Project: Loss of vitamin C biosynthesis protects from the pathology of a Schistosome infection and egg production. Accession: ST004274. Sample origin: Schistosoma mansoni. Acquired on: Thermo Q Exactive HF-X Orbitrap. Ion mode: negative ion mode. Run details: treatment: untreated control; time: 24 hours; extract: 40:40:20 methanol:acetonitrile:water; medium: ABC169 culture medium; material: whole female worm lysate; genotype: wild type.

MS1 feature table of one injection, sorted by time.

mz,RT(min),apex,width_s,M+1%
384.033,9.62,2.0e5,13,-
225.407,9.62,1.4e5,20,-
535.037,9.64,6.0e5,13,21
210.008,9.64,2.5e5,10,-
587.029,9.64,2.2e5,11,-
357.000,9.64,1.3e5,11,-
603.003,9.64,1.1e5,12,-
89.040,9.64,1.0e5,22,-
179.056,9.66,2.5e6,25,-
156.991,9.66,1.7e6,17,-
237.092,9.66,1.2e6,7,-
232.925,9.66,2.5e5,7,-
189.040,9.66,1.9e5,8,-
341.026,9.66,1.4e5,9,-
96.976,9.66,1.4e5,6,-
121.055,9.66,1.2e5,17,-
565.048,9.68,2.9e6,11,17
128.035,9.68,2.9e6,6,-
536.112,9.68,7.0e5,10,19
182.997,9.68,5.8e5,18,-
165.015,9.68,4.3e5,15,-
337.000,9.68,1.9e5,10,-
232.979,9.68,1.8e5,34,-
199.001,9.68,1.1e5,8,-
480.982,9.68,1.1e5,16,-
378.981,9.68,1.1e5,16,-
165.058,9.70,4.5e5,7,-
208.935,9.70,4.3e5,14,-
165.057,9.72,2.3e5,6,-
372.141,9.72,2.2e5,13,-
210.932,9.72,1.7e5,14,-
154.062,9.74,1.6e6,30,-
336.899,9.74,1.6e5,14,-
386.016,9.76,1.1e5,11,-
114.056,9.80,2.9e6,26,-
275.089,9.80,1.8e5,13,-
259.013,9.80,1.4e5,8,-
348.105,9.80,1.2e5,15,-
346.126,9.80,1.2e5,14,-
389.131,9.80,1.2e5,17,-
101.024,9.82,1.3e6,25,-
165.059,9.82,4.5e5,8,-
225.407,9.82,1.2e5,25,-
241.980,9.82,9.9e4,8,-
152.986,9.84,8.5e5,8,-
245.996,9.84,7.3e5,8,-
165.015,9.84,2.8e5,16,-
165.008,9.84,1.0e5,52,-
78.959,9.85,2.3e6,6,-
318.094,9.85,2.1e5,18,-
255.226,9.85,1.3e5,17,-
175.036,9.85,1.0e5,16,-
137.940,9.87,3.1e5,36,-
243.062,9.87,2.2e5,21,-
565.926,9.87,1.9e5,22,-
272.883,9.87,1.4e5,22,-
297.153,9.87,1.3e5,18,-
234.914,9.87,1.1e5,33,-
291.084,9.89,6.3e5,18,-
625.186,9.89,3.0e5,13,23
165.025,9.89,1.2e5,24,-
375.116,9.91,4.6e5,21,20
141.019,9.91,9.9e4,17,-
132.982,9.93,3.5e5,16,-
261.073,9.93,3.5e5,21,-
625.935,9.93,3.4e5,17,-
549.952,9.93,2.6e5,20,19
506.201,9.93,2.1e5,13,-
517.972,9.93,2.0e5,10,-
505.771,9.93,1.2e5,9,-
781.458,9.93,1.2e5,9,-
545.968,9.93,1.2e5,13,-
312.468,9.93,1.2e5,13,-
77.040,9.93,1.1e5,31,-
78.959,9.95,2.4e6,14,-
527.970,9.95,1.7e6,15,9
609.961,9.95,4.2e5,15,-
549.940,9.95,2.1e5,18,33
528.457,9.95,1.6e5,14,-
546.940,9.95,1.2e5,7,-
647.917,9.95,1.1e5,22,-
565.914,9.95,1.1e5,18,-
281.464,9.95,1.0e5,15,-
583.966,9.95,1.0e5,9,-
134.047,9.97,1.2e6,60,-
252.491,9.97,8.5e5,13,18
264.474,9.97,8.1e5,13,-
135.945,9.97,7.7e5,49,-
543.944,9.97,6.6e5,16,-
311.469,9.97,5.7e5,15,25
392.903,9.97,4.4e5,13,-
603.956,9.97,4.0e5,13,18
301.475,9.97,3.8e5,10,-
524.961,9.97,2.5e5,8,-
202.026,9.97,2.2e5,15,21
90.971,9.97,2.2e5,11,-
408.012,9.97,1.8e5,13,-
535.950,9.97,1.6e5,9,45
312.464,9.97,1.2e5,10,-
513.974,9.97,1.2e5,11,-
1034.955,9.97,1.0e5,10,-
78.959,9.99,2.8e6,6,-
201.026,9.99,2.0e6,14,6
527.958,9.99,1.5e6,13,25
217.003,9.99,1.3e6,15,7
516.973,9.99,1.1e6,10,38
294.484,9.99,5.9e5,13,-
174.992,9.99,5.9e5,17,-
165.022,9.99,3.8e5,10,-
565.955,9.99,2.2e5,10,-
505.780,9.99,2.0e5,8,-
255.228,9.99,1.9e5,13,-
236.992,9.99,1.4e5,16,-
240.970,9.99,1.3e5,22,-
121.039,9.99,1.2e5,86,-
547.944,9.99,1.2e5,10,-
159.015,9.99,1.2e5,15,-
264.976,10.01,1.3e5,14,-
338.067,10.03,2.9e5,10,-
139.007,10.03,2.2e5,30,-
255.225,10.03,1.3e5,15,-
480.972,10.05,1.8e5,11,-
211.001,10.05,1.7e5,13,-
255.310,10.05,1.3e5,26,-
121.055,10.05,1.2e5,16,-
247.057,10.06,2.0e6,9,9
229.047,10.06,9.8e5,10,8
308.978,10.06,3.3e5,10,-
620.020,10.06,1.3e5,13,-
534.068,10.06,1.1e5,13,-
304.079,10.08,4.0e5,10,-
113.036,10.08,3.2e5,18,-
305.069,10.08,2.7e5,16,-
165.057,10.08,2.6e5,9,-
742.068,10.08,1.7e5,16,38
424.977,10.08,1.6e5,13,-
346.126,10.08,9.8e4,5,-
611.145,10.10,5.5e5,14,24
348.105,10.10,1.1e5,9,-
166.023,10.12,3.2e6,10,-
361.100,10.12,3.1e5,14,-
272.883,10.12,1.4e5,20,-
334.089,10.12,9.7e4,18,-
101.024,10.14,1.3e6,39,-
194.906,10.14,5.4e5,26,-
165.015,10.14,3.6e5,23,-
165.016,10.14,2.9e5,9,-
164.981,10.14,2.0e5,10,19
345.094,10.14,1.2e5,15,-
173.957,10.14,1.2e5,25,-
236.024,10.16,4.0e5,13,12
165.023,10.16,2.8e5,38,-
406.902,10.16,1.3e5,18,-
205.035,10.16,1.2e5,23,-
116.972,10.16,1.1e5,15,-
101.061,10.18,1.9e6,8,-
181.009,10.18,1.8e5,21,-
255.159,10.18,1.4e5,7,-
210.932,10.18,1.3e5,14,-
283.257,10.18,1.2e5,15,-
155.066,10.18,1.1e5,21,-
103.040,10.18,9.7e4,51,-
208.935,10.20,3.0e5,14,-
328.925,10.20,1.7e5,17,-
588.075,10.22,1.3e6,12,20
610.057,10.22,1.3e5,10,-
275.089,10.24,8.8e5,14,11
262.953,10.24,2.2e5,10,-
402.011,10.26,7.3e5,12,-
114.936,10.26,1.8e5,13,-
340.924,10.26,9.7e4,16,-
440.132,10.28,1.4e5,13,-
114.056,10.29,2.2e6,7,-
101.061,10.29,2.0e6,21,-
258.921,10.29,2.3e5,17,-
206.968,10.29,1.8e5,17,-
336.899,10.29,1.6e5,20,-
200.965,10.29,1.5e5,9,-
366.927,10.31,5.9e5,9,15
262.963,10.31,2.8e5,20,-
138.987,10.31,1.4e5,14,-
210.972,10.33,2.1e6,10,-
132.995,10.33,6.1e5,12,-
198.954,10.33,2.9e5,17,-
131.998,10.33,1.7e5,7,-
392.923,10.33,1.5e5,8,-
366.936,10.33,1.1e5,8,-
365.930,10.33,1.1e5,8,-
219.562,10.33,1.0e5,11,-
98.956,10.35,2.4e6,5,-
156.991,10.35,1.5e6,23,-
270.939,10.35,1.2e6,7,-
287.953,10.35,1.0e6,8,24
209.976,10.35,5.0e5,9,-
270.925,10.35,3.9e5,7,-
269.943,10.35,2.8e5,7,-
314.946,10.35,2.2e5,7,-
348.916,10.35,1.8e5,8,-
208.937,10.35,1.5e5,7,-
313.950,10.35,1.4e5,8,-
197.958,10.35,1.1e5,10,-
211.972,10.35,1.1e5,10,-
226.942,10.35,1.0e5,15,-
391.927,10.35,9.7e4,5,-
282.953,10.37,3.0e6,8,5
94.981,10.37,2.1e6,6,-
216.909,10.37,1.8e6,5,-
194.941,10.37,2.3e5,7,-
158.009,10.37,2.1e5,7,-
187.098,10.39,1.3e5,44,-
198.992,10.39,1.2e5,23,-
218.944,10.41,4.4e5,14,-
304.935,10.41,1.4e5,13,-
72.993,10.41,1.4e5,10,-
168.981,10.43,8.7e5,13,-
238.891,10.43,2.2e5,11,-
88.990,10.43,2.1e5,7,-
213.186,10.43,1.4e5,14,-
174.937,10.45,3.1e6,10,-
97.959,10.45,8.8e5,10,-
336.859,10.45,6.1e5,9,-
194.876,10.45,4.3e5,8,-
194.922,10.45,4.3e5,6,-
134.916,10.45,2.9e5,14,-
225.411,10.45,2.1e5,13,-
127.015,10.45,2.0e5,97,-
259.839,10.45,1.7e5,8,-
236.884,10.45,1.5e5,9,-
314.877,10.45,1.4e5,8,-
198.919,10.45,1.2e5,8,-
176.917,10.47,1.1e6,9,-
232.883,10.47,9.8e5,11,-
194.978,10.47,6.0e5,9,-
472.782,10.47,4.2e5,7,-
254.894,10.47,2.9e5,8,-
218.905,10.47,2.7e5,11,-
225.409,10.47,2.2e5,14,-
330.892,10.47,1.4e5,16,-
358.841,10.47,1.3e5,13,-
308.048,10.47,1.1e5,16,-
79.957,10.49,8.2e5,11,-
196.932,10.49,8.0e5,9,-
195.927,10.49,7.5e5,10,13
194.878,10.49,4.4e5,7,-
352.833,10.49,4.3e5,9,-
456.808,10.49,3.3e5,8,-
178.963,10.49,2.8e5,16,-
200.986,10.49,2.6e5,17,-
253.914,10.49,1.7e5,17,-
488.755,10.49,1.5e5,10,-
338.855,10.49,1.5e5,8,-
592.731,10.49,1.4e5,9,-
450.800,10.49,1.3e5,6,-
294.887,10.49,1.1e5,7,-
156.994,10.49,1.0e5,18,-
391.021,10.49,1.0e5,54,-
196.885,10.51,3.6e5,13,-
254.866,10.51,1.6e5,14,-
126.031,10.51,1.2e5,21,-
604.070,10.52,9.3e5,12,20
260.873,10.52,1.6e5,16,-
176.933,10.52,1.5e5,6,-
156.927,10.52,1.1e5,13,-
217.948,10.52,1.0e5,13,-
374.815,10.52,1.0e5,13,-
194.931,10.54,5.5e5,8,-
200.945,10.54,2.8e5,20,-
175.937,10.54,2.4e5,11,-
276.847,10.54,1.9e5,7,-
380.015,10.54,1.8e5,10,-
119.011,10.54,1.7e5,46,-
255.159,10.54,1.3e5,11,-
94.981,10.56,3.2e6,17,-
252.915,10.56,1.9e6,16,-
270.925,10.56,8.8e5,6,-
164.980,10.56,3.8e5,6,-
254.911,10.56,2.3e5,8,-
216.919,10.56,1.8e5,20,-
291.084,10.58,2.2e5,3,-
205.035,10.58,1.7e5,8,-
195.906,10.58,1.6e5,15,-
114.936,10.58,1.6e5,13,-
261.073,10.60,1.1e6,6,12
194.906,10.60,1.0e6,15,-
229.047,10.60,3.5e5,7,-
272.883,10.60,2.2e5,14,-
132.030,10.60,2.1e5,21,-
237.092,10.60,2.0e5,6,-
113.036,10.60,1.8e5,8,-
120.035,10.60,1.7e5,247,-
339.200,10.60,1.3e5,13,-
170.997,10.60,1.3e5,17,-
535.081,10.60,1.1e5,6,-
128.035,10.62,2.5e6,35,-
247.057,10.62,1.1e6,7,8
165.015,10.62,2.8e5,16,-
139.007,10.62,1.3e5,14,-
166.975,10.64,1.0e6,7,-
165.059,10.64,4.0e5,20,-
170.833,10.64,1.4e5,8,-
232.925,10.64,1.4e5,15,-
178.973,10.64,1.1e5,59,-
166.023,10.66,3.2e6,9,-
96.969,10.66,1.5e6,13,-
119.059,10.66,1.6e5,51,-
117.056,10.66,1.3e5,49,-
77.040,10.66,1.0e5,30,-
208.935,10.68,4.9e5,10,-
174.947,10.68,1.1e5,29,-
101.061,10.70,2.0e6,28,-
255.229,10.70,2.2e5,6,-
210.932,10.70,1.8e5,12,-
336.899,10.70,1.4e5,21,-
114.936,10.70,1.4e5,10,-
202.943,10.70,1.1e5,21,-
154.062,10.72,1.9e6,21,-
96.970,10.72,1.5e6,85,-
216.981,10.72,5.7e5,15,13
154.947,10.72,3.1e5,18,-
255.309,10.72,1.6e5,23,-
78.959,10.74,1.7e6,9,-
244.952,10.74,3.9e5,12,-
214.969,10.74,3.2e5,14,-
358.089,10.74,1.9e5,9,-
258.921,10.74,1.8e5,70,-
312.973,10.74,1.4e5,12,-
322.930,10.74,1.2e5,12,-
275.017,10.76,2.9e6,12,6
296.999,10.76,2.8e5,16,-
479.973,10.76,2.3e5,8,-
501.955,10.76,1.2e5,12,-
226.942,10.76,1.2e5,8,-
340.924,10.76,1.1e5,59,-
325.520,10.76,1.0e5,16,-
276.932,10.76,9.9e4,40,-
463.999,10.77,4.9e5,13,10
255.237,10.77,4.1e5,14,-
485.981,10.77,1.9e5,14,-
155.066,10.77,1.2e5,17,-
255.241,10.77,1.1e5,13,-
166.975,10.79,1.9e6,12,4
184.986,10.79,2.3e5,7,-
88.040,10.83,3.2e6,15,3
652.046,10.83,9.7e4,8,-
251.962,10.85,2.4e5,14,-
217.016,10.85,1.2e5,6,-
372.971,10.87,1.2e6,21,9
191.068,10.87,9.1e5,9,-
191.015,10.87,7.0e5,7,-
191.024,10.87,3.6e5,7,-
165.060,10.87,2.8e5,9,-
114.936,10.87,1.4e5,11,-
482.961,10.89,1.9e6,11,10
281.972,10.89,3.0e5,11,32
564.952,10.89,2.9e5,11,30
504.943,10.89,2.6e5,13,-
191.012,10.89,2.6e5,16,-
520.917,10.89,1.1e5,11,-
114.056,10.91,1.8e6,18,-
179.056,10.91,1.8e6,74,-
190.970,10.91,1.3e6,6,7
191.015,10.91,1.2e6,15,-
402.995,10.91,4.3e5,11,-
174.992,10.91,3.0e5,22,-
165.015,10.91,2.9e5,17,-
119.010,10.91,1.7e5,13,-
191.015,10.93,9.8e5,14,-
371.974,10.93,2.8e5,23,-
156.998,10.93,2.5e5,166,-
240.977,10.93,1.0e5,11,-
293.997,10.95,1.5e6,20,-
191.016,10.95,1.1e6,11,-
191.003,10.95,2.1e5,14,-
310.979,10.95,1.9e5,15,-
308.979,10.95,1.2e5,13,-
137.996,10.95,1.1e5,51,-
191.069,10.97,1.3e6,5,8
173.009,10.97,9.7e5,8,-
191.024,10.97,6.6e5,23,20
168.999,10.97,4.1e5,14,21
213.002,10.97,3.7e5,14,-
310.966,10.97,1.5e5,13,-
405.029,10.97,1.3e5,10,-
103.040,10.97,1.1e5,41,-
306.961,10.97,9.7e4,11,-
273.010,10.99,5.1e5,14,-
165.021,10.99,3.8e5,3,-
290.968,10.99,2.7e5,8,-
295.005,10.99,1.9e5,14,-
402.011,10.99,1.6e5,9,-
255.225,10.99,1.4e5,14,-
228.976,10.99,1.2e5,16,-
203.023,10.99,1.0e5,21,-
154.966,11.00,6.9e5,14,-
481.977,11.00,5.1e5,11,-
147.030,11.00,3.7e5,22,-
119.059,11.00,1.8e5,26,-
225.412,11.00,1.3e5,32,-
114.936,11.00,1.2e5,8,-
87.009,11.02,1.7e6,21,4
